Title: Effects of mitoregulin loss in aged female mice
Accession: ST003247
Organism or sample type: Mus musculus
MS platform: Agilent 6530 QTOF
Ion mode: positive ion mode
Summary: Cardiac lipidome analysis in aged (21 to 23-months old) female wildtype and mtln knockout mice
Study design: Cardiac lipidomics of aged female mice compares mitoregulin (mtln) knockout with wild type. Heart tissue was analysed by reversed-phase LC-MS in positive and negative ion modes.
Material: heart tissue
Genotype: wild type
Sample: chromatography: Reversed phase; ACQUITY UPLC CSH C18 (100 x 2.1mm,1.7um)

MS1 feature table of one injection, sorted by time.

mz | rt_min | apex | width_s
836.545 | 5.31 | 8.4e3 | 7
441.299 | 5.31 | 4.8e3 | 15
678.452 | 5.31 | 2.3e3 | 5
841.503 | 5.31 | 2.1e3 | 6
819.522 | 5.31 | 1.8e3 | 10
826.542 | 5.33 | 4.3e3 | 6
694.469 | 5.35 | 2.5e4 | 5
764.548 | 5.35 | 1.2e4 | 5
421.365 | 5.35 | 6.4e3 | 4
778.564 | 5.35 | 4.6e3 | 5
321.350 | 5.35 | 2.6e3 | 4
381.372 | 5.35 | 1.9e3 | 4
407.315 | 5.36 | 2.8e3 | 9
118.086 | 5.37 | 2.2e4 | 60
481.876 | 5.37 | 1.1e4 | 5
698.486 | 5.37 | 3.9e3 | 5
398.330 | 5.37 | 2.8e3 | 6
962.739 | 5.37 | 2.6e3 | 4
413.268 | 5.37 | 2.5e3 | 27
431.307 | 5.37 | 2.2e3 | 7
454.434 | 5.37 | 1.9e3 | 4
795.646 | 5.38 | 4.4e3 | 6
398.332 | 5.38 | 3.1e3 | 6
239.222 | 5.38 | 2.5e3 | 8
934.641 | 5.40 | 2.0e4 | 4
939.597 | 5.40 | 1.2e4 | 4
955.571 | 5.41 | 1.2e4 | 4
502.320 | 5.41 | 3.8e3 | 59
772.819 | 5.41 | 2.1e3 | 6
211.193 | 5.42 | 2.0e3 | 36
575.907 | 5.43 | 5.1e3 | 7
685.918 | 5.43 | 4.0e3 | 6
436.415 | 5.48 | 6.6e3 | 6
217.104 | 5.48 | 4.4e3 | 49
547.519 | 5.48 | 3.1e3 | 4
587.512 | 5.48 | 2.1e3 | 5
458.398 | 5.49 | 4.7e3 | 6
523.520 | 5.49 | 2.5e3 | 6
537.536 | 5.49 | 2.3e3 | 6
433.364 | 5.50 | 1.2e4 | 5
